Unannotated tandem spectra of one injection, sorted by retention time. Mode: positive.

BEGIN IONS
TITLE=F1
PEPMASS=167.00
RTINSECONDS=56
61.011 289
78.014 131
79.022 410
116.909 148
134.920 819
139.000 189
141.016 160
142.967 416
152.930 210
157.011 999
END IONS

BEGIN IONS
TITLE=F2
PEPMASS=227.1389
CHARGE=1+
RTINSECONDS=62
69.070 81
71.086 97
72.081 124
96.081 346
97.065 93
114.055 181
114.091 999
167.003 109
182.117 75
210.112 82
END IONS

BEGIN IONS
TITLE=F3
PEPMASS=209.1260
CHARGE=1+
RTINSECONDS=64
81.070 187
134.920 52
145.068 100
167.954 57
184.969 43
185.928 201
185.964 99
186.926 86
203.938 504
209.126 999
END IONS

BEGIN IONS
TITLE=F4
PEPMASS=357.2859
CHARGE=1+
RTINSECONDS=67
96.081 106
114.092 917
131.118 306
209.165 233
227.175 999
244.202 554
322.249 112
339.275 111
340.259 303
357.285 485
END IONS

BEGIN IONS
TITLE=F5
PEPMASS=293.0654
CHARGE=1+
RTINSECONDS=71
85.029 479
159.044 702
187.039 775
193.049 484
215.034 663
219.065 999
221.044 734
247.060 811
263.055 468
275.055 363
END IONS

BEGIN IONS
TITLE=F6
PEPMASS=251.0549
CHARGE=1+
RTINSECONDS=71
147.044 128
175.039 210
177.055 349
191.034 251
205.049 999
206.053 88
219.029 357
233.044 710
233.126 130
234.048 74
END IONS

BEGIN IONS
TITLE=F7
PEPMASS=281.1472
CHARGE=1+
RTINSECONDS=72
61.011 17
78.014 17
149.023 10
153.100 225
175.039 11
197.045 35
221.896 16
235.060 12
263.125 17
281.147 999
END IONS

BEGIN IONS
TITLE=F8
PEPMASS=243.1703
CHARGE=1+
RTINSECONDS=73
67.055 55
85.065 179
113.060 120
114.092 999
115.095 66
131.118 90
END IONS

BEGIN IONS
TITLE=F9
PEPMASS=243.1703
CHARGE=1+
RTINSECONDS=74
85.065 372
113.060 245
114.092 999
115.095 139
131.118 123
END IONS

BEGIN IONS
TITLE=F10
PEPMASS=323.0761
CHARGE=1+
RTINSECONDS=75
163.039 999
177.054 783
189.054 413
201.054 285
205.049 981
207.028 229
215.070 233
217.049 581
245.044 343
259.060 289
END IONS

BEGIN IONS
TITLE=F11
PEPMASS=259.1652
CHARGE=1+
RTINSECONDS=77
96.081 40
100.076 117
111.044 54
114.092 999
115.095 45
128.071 69
214.144 112
END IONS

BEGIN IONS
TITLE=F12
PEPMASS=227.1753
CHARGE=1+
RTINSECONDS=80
55.055 44
83.086 51
100.112 999
101.116 49
114.092 53
167.003 56
209.165 128
227.175 93
END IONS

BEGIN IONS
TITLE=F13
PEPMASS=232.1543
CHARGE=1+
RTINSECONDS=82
55.055 55
69.071 43
96.081 45
101.060 56
114.092 999
115.095 52
132.102 188
214.144 268
END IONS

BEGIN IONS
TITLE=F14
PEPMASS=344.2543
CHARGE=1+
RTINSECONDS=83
96.081 60
114.092 999
115.095 41
131.118 189
227.175 323
228.159 120
244.202 128
326.243 140
327.226 106
END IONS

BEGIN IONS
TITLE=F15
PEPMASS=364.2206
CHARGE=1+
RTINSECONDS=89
346.210 999
347.213 86
364.220 842
END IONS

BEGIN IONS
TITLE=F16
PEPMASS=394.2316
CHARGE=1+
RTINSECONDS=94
266.184 284
267.187 23
394.231 999
END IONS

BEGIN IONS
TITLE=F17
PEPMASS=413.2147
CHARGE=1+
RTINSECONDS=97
100.107 25
127.982 24
191.938 30
293.161 30
413.215 999
END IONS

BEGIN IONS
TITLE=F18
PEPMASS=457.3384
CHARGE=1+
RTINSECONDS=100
96.081 104
114.092 999
131.118 127
209.165 85
227.175 400
228.159 168
244.202 167
340.259 120
439.327 145
440.312 78
END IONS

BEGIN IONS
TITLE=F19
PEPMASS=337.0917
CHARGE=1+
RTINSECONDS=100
177.054 865
191.070 999
203.069 320
207.065 379
215.070 307
217.050 363
219.065 647
229.086 375
231.065 638
243.064 316
END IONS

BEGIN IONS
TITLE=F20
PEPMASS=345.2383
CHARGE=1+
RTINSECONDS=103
96.081 72
114.092 999
132.102 158
227.175 69
228.159 582
229.163 46
245.185 124
327.228 213
END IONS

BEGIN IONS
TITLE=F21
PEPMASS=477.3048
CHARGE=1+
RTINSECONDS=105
459.294 849
460.296 152
477.304 999
END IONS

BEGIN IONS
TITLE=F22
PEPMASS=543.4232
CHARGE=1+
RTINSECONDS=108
64.035 212
64.038 668
114.092 999
185.225 62
227.174 113
228.160 85
230.749 62
340.257 85
341.245 76
474.559 57
END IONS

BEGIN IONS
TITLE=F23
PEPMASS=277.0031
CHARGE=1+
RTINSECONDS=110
55.935 999
146.036 468
147.044 730
191.987 928
205.966 695
209.039 295
227.049 290
235.976 242
253.988 287
271.038 415
END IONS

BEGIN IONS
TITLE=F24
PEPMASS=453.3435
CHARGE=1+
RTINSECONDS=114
96.081 279
114.092 930
209.165 999
226.191 348
227.175 151
228.159 348
322.248 919
340.258 143
435.333 577
453.343 568
END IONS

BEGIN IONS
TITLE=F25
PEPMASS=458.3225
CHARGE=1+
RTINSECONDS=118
96.081 105
114.092 999
132.102 92
209.165 82
227.174 145
228.159 639
245.186 132
340.259 75
341.243 191
440.311 166
END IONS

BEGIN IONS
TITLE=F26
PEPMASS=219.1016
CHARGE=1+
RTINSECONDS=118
131.086 291
141.070 166
157.065 184
159.006 193
159.080 284
174.067 434
189.091 999
192.962 165
201.091 429
219.101 420
END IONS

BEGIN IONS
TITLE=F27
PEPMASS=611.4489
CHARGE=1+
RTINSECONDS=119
114.092 999
209.165 100
226.191 84
227.175 209
228.159 168
244.202 82
322.249 47
340.257 102
341.243 86
357.285 89
END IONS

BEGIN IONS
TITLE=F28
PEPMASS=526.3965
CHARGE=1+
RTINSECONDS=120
96.081 50
114.091 999
209.165 85
226.191 50
227.175 208
228.159 168
244.201 75
340.259 74
341.241 69
357.286 52
END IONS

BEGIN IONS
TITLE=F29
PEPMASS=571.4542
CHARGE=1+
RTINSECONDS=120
114.092 999
131.118 49
209.164 113
227.175 219
228.159 154
244.201 113
339.275 41
340.260 136
341.243 199
END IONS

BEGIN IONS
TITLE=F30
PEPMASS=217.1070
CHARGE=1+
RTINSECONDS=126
55.055 95
83.050 186
89.060 84
101.060 144
111.044 650
127.075 75
155.070 999
157.011 193
173.081 422
217.107 207
END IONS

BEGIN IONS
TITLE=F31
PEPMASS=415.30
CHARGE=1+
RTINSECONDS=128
114.092 999
115.095 106
227.176 51
228.159 221
229.163 76
245.186 64
341.242 49
END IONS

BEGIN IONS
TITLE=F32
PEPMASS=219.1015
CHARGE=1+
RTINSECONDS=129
129.070 132
131.086 286
141.070 156
157.065 193
159.080 283
169.065 143
174.067 502
189.091 999
201.091 388
219.101 410
END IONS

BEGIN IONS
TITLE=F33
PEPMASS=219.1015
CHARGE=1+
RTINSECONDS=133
131.085 267
141.070 158
157.065 170
159.006 231
159.080 302
174.067 492
189.091 999
192.962 180
201.091 395
219.101 406
END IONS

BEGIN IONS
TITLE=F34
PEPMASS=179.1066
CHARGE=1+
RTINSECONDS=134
93.070 125
105.070 84
107.086 335
133.101 584
134.956 204
150.951 130
157.011 79
161.096 274
174.985 97
179.106 999
END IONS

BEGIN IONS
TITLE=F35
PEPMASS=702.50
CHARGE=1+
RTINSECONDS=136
701.493 999
702.496 848
END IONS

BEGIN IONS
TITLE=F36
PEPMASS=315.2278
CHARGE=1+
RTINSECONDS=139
100.076 169
101.060 53
114.092 999
118.086 71
213.160 52
214.143 162
231.170 89
END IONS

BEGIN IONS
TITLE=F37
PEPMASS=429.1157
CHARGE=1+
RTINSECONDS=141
105.034 33
114.091 403
162.029 76
163.037 21
165.958 21
228.159 108
289.068 99
393.763 20
429.115 999
END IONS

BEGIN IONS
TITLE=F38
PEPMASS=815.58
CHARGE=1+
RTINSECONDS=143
64.191 48
815.580 999
END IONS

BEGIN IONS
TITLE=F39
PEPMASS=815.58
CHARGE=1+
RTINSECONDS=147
174.926 6
232.755 7
232.956 6
286.078 6
342.880 7
599.372 7
761.315 7
815.580 999
END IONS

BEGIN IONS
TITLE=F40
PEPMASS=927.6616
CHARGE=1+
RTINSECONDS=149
927.661 999
END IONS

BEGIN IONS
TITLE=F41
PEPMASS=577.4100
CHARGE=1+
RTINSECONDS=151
66.018 6
114.092 7
577.412 999
END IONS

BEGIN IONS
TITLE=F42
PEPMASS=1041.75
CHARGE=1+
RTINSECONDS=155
1040.745 802
1041.748 999
END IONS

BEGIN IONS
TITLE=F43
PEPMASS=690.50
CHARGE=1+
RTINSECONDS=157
689.492 999
690.496 937
END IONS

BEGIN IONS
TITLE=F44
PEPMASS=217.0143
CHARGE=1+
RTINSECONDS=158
61.011 120
139.000 64
157.011 999
199.148 113
END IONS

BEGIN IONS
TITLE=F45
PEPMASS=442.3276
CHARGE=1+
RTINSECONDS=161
114.091 999
115.095 41
132.102 45
209.165 49
227.175 96
228.159 319
245.185 116
340.259 41
341.242 95
358.269 56
END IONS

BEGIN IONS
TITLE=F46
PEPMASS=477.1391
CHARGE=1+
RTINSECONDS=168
114.091 41
300.062 245
315.086 999
316.088 113
END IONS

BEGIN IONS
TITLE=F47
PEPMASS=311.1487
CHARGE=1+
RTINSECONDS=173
69.034 118
79.055 233
81.034 116
85.029 125
93.070 670
97.029 102
121.101 361
131.085 103
149.096 999
167.106 93
END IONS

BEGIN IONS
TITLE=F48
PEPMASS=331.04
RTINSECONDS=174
149.096 48
150.100 67
271.023 164
299.018 999
300.022 103
315.013 84
316.021 452
331.045 515
END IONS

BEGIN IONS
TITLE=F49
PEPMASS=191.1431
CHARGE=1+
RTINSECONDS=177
71.050 253
107.086 624
109.101 722
121.101 475
131.085 429
133.101 305
135.080 384
147.117 263
173.132 519
191.143 999
END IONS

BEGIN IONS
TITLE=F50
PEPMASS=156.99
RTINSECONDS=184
74.938 115
78.997 172
97.008 304
106.992 921
115.964 402
125.003 999
126.955 57
133.974 68
END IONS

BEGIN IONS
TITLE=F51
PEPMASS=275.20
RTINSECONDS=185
64.970 391
81.070 273
95.086 230
105.070 595
107.086 248
119.085 555
133.101 749
147.117 601
161.132 273
275.200 999
END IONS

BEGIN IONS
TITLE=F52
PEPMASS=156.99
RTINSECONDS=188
74.938 102
78.997 165
97.008 301
106.992 920
115.964 355
125.002 999
126.955 53
133.974 58
END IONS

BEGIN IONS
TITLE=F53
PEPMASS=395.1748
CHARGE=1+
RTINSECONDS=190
98.097 999
182.154 146
311.117 508
312.119 46
END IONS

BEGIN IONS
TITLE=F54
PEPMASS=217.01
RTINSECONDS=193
61.011 133
139.000 73
157.011 999
159.117 46
161.096 55
174.985 45
199.148 109
END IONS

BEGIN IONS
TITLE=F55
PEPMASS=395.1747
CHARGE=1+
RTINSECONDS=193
98.097 999
99.100 42
182.154 150
311.117 502
312.119 49
END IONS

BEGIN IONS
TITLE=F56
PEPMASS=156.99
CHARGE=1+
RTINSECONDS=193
74.938 133
78.997 183
92.948 41
97.008 300
106.992 985
115.964 446
125.002 999
126.955 49
133.974 74
END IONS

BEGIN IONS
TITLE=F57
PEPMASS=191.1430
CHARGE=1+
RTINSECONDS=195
71.050 435
105.070 322
107.086 999
109.101 936
121.101 874
131.085 523
133.101 442
147.117 357
173.132 649
191.143 943
END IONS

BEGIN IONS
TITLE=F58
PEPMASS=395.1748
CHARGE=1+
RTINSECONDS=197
98.097 999
99.100 42
182.154 161
311.117 514
312.120 60
END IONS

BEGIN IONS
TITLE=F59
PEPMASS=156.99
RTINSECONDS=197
74.938 125
78.997 176
92.948 41
97.008 316
106.992 949
115.964 433
125.003 999
126.955 53
133.975 73
END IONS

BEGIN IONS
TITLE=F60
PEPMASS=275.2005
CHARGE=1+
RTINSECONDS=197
81.070 502
91.055 382
93.070 425
105.070 802
107.086 386
119.086 792
133.101 999
145.101 373
147.117 641
275.200 925
END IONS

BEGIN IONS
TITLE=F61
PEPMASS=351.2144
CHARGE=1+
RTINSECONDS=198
65.003 160
65.007 128
79.021 185
180.138 79
213.098 61
217.119 342
277.177 71
319.187 999
320.192 68
351.214 640
END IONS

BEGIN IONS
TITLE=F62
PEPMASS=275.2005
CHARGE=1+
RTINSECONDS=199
67.055 349
81.070 514
91.055 413
93.070 384
105.070 777
107.086 447
119.086 691
133.101 999
147.117 671
275.200 675
END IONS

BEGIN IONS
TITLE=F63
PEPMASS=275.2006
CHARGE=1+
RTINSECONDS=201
81.070 377
91.055 369
93.070 324
95.086 282
105.070 668
107.086 330
119.086 676
133.101 999
147.117 548
275.200 739
END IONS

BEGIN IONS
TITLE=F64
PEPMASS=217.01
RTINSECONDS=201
61.011 142
81.070 50
107.086 42
133.101 42
139.000 79
157.011 999
161.096 47
174.984 46
199.147 101
END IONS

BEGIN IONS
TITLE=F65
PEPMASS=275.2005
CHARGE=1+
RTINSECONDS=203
81.070 551
91.055 532
93.070 538
95.086 418
105.070 846
107.086 446
119.086 884
133.101 999
147.117 796
275.200 886
END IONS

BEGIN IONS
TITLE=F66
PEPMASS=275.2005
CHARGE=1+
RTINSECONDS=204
67.055 420
81.070 482
91.055 595
93.070 448
95.086 512
105.070 929
119.086 929
133.101 999
147.117 992
275.200 978
END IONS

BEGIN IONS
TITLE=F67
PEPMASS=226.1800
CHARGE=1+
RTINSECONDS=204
69.070 300
81.070 718
83.086 801
93.070 288
95.086 566
97.101 505
107.086 454
121.101 395
163.148 571
180.174 999
END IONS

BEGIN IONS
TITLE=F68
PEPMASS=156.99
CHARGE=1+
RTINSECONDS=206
74.938 137
78.997 178
92.948 43
97.008 294
106.992 942
115.964 471
125.003 999
126.955 48
133.975 74
END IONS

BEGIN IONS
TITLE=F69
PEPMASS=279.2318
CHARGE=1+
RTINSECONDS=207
67.055 770
69.070 341
81.070 952
93.070 335
95.086 999
107.086 324
109.101 571
121.101 339
135.117 291
149.023 810
END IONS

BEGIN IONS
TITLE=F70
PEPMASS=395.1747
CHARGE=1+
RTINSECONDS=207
64.043 111
98.097 999
99.100 42
182.154 175
311.117 493
312.119 71
END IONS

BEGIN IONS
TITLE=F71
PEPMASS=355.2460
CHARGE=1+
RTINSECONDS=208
91.058 44
218.869 43
219.868 37
308.900 73
319.210 131
337.219 267
338.224 56
355.243 999
END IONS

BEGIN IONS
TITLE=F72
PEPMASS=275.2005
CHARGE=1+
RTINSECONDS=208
64.045 502
81.070 500
91.054 487
93.070 371
95.086 425
105.070 818
119.086 690
133.101 826
147.117 839
275.200 999
END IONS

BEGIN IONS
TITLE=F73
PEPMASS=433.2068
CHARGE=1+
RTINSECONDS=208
55.055 64
83.050 89
111.044 219
127.075 67
155.070 999
156.073 59
173.081 203
217.107 86
END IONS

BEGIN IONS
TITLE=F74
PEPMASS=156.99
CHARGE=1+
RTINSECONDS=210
74.938 144
78.997 167
92.948 44
97.008 304
106.992 917
115.964 472
125.002 999
126.955 47
133.974 73
END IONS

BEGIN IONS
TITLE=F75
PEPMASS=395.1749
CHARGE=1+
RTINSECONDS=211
65.087 51
98.097 999
182.154 165
311.117 522
312.119 47
END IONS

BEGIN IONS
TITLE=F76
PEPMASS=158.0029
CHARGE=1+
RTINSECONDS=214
55.935 270
78.997 200
97.008 259
106.992 999
115.964 109
117.960 88
125.003 831
128.951 370
135.945 176
146.961 83
END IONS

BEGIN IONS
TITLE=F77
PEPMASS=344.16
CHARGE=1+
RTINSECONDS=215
78.047 69
106.041 187
123.044 264
131.049 92
137.060 589
138.068 999
175.075 105
189.091 161
313.034 376
330.036 382
END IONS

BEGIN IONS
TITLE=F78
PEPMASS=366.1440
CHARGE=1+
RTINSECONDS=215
67.055 46
107.086 45
159.042 999
245.047 131
269.106 52
351.119 112
END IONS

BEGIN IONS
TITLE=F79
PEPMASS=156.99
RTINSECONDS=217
74.938 152
78.997 179
92.948 52
97.008 303
106.992 972
115.964 547
125.002 999
126.955 48
133.975 86
END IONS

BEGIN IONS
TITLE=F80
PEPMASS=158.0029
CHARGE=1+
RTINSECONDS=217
55.935 270
78.997 185
97.008 260
106.992 999
115.964 129
117.960 81
125.003 857
128.951 373
135.945 185
146.961 78
END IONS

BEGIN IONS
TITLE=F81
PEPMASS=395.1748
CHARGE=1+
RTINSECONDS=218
98.097 999
182.154 130
311.117 450
312.119 51
END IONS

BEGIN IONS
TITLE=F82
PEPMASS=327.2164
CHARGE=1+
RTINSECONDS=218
67.055 390
81.070 561
93.070 400
95.049 437
97.101 821
119.085 340
121.101 320
123.080 830
125.096 999
137.060 339
END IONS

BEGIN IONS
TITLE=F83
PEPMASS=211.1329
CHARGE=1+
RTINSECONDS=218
81.034 999
81.070 290
83.050 453
83.086 381
91.055 305
95.049 387
105.070 233
119.086 234
147.117 235
188.925 248
END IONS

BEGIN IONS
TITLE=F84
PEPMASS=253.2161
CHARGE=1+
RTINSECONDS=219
55.055 491
67.055 450
69.070 999
81.070 803
83.086 898
95.086 823
97.101 642
109.101 464
121.101 492
135.117 561
END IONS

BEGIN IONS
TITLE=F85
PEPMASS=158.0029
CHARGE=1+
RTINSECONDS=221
55.935 265
78.998 206
97.008 246
106.992 999
115.964 120
117.960 87
125.003 790
128.951 349
135.945 176
146.961 77
END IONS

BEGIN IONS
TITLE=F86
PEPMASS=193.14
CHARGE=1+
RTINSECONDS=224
100.076 79
119.049 999
120.053 168
193.142 117
END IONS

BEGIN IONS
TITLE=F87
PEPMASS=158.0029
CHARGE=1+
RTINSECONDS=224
55.935 252
78.998 210
97.008 244
106.992 999
115.964 133
117.960 100
125.003 809
128.951 354
135.945 162
146.961 66
END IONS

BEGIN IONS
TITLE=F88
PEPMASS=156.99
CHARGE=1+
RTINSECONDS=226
74.938 162
78.997 159
92.948 54
97.008 314
106.992 940
115.964 517
125.003 999
126.955 44
133.975 82
END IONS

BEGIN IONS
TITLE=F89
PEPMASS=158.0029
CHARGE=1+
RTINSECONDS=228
55.935 274
78.997 209
97.008 264
106.992 999
115.964 148
117.960 99
125.003 906
128.951 352
135.945 185
146.961 89
END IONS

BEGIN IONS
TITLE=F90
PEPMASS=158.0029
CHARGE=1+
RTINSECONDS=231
55.935 257
78.997 200
97.008 268
106.992 999
115.964 139
117.960 96
125.003 834
128.951 333
135.945 175
146.961 76
END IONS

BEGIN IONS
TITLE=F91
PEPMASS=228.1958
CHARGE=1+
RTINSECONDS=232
55.055 167
67.055 322
69.070 222
81.070 450
83.086 431
95.086 999
97.102 180
109.101 564
175.148 197
212.065 266
END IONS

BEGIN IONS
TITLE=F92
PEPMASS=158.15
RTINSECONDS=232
55.935 287
78.997 204
97.008 261
102.092 185
106.992 999
117.960 116
125.003 854
128.951 390
135.945 192
158.154 422
END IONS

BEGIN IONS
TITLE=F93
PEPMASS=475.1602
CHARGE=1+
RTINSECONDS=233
65.972 14
105.034 233
161.060 16
175.076 14
185.059 27
213.055 14
475.157 999
END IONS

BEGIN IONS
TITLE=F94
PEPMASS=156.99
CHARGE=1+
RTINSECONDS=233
57.071 136
74.938 169
78.997 175
92.948 58
97.008 306
102.092 547
106.992 974
115.964 540
125.003 999
133.975 87
END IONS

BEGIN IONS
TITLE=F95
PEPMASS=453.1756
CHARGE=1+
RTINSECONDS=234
55.055 86
83.050 168
111.044 213
127.075 84
149.023 338
155.070 949
193.049 999
237.075 316
255.086 147
281.102 211
END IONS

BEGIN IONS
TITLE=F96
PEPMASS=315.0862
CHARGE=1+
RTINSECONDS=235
300.063 999
301.066 100
315.086 742
END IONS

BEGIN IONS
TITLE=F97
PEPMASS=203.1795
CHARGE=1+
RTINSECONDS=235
81.070 250
84.960 363
95.086 554
105.070 327
107.086 318
109.101 463
119.086 580
133.101 346
147.117 575
203.179 999
END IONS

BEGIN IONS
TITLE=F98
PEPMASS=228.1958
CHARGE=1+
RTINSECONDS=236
55.055 187
67.055 303
69.070 199
81.070 400
83.086 407
95.086 999
97.102 235
109.101 644
133.101 152
175.148 187
END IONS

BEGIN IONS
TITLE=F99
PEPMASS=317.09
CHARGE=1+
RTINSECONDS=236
300.062 89
301.066 999
302.068 260
317.092 190
END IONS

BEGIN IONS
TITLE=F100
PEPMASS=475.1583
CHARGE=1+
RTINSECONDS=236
66.016 28
105.034 497
161.060 29
175.076 22
203.071 27
213.055 24
475.157 999
END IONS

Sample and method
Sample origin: Euphorbiaceae
Acquired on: Q-Exactive Plus
Preparation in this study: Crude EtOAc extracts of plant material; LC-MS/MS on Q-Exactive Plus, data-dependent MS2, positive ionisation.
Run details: setting: New Caledonia; extract: ethyl acetate; method: Q-Exactive Plus, ddMS2, positive mode; material: plant crude extract
Data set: New Caledonian Euphorbiaceae part2
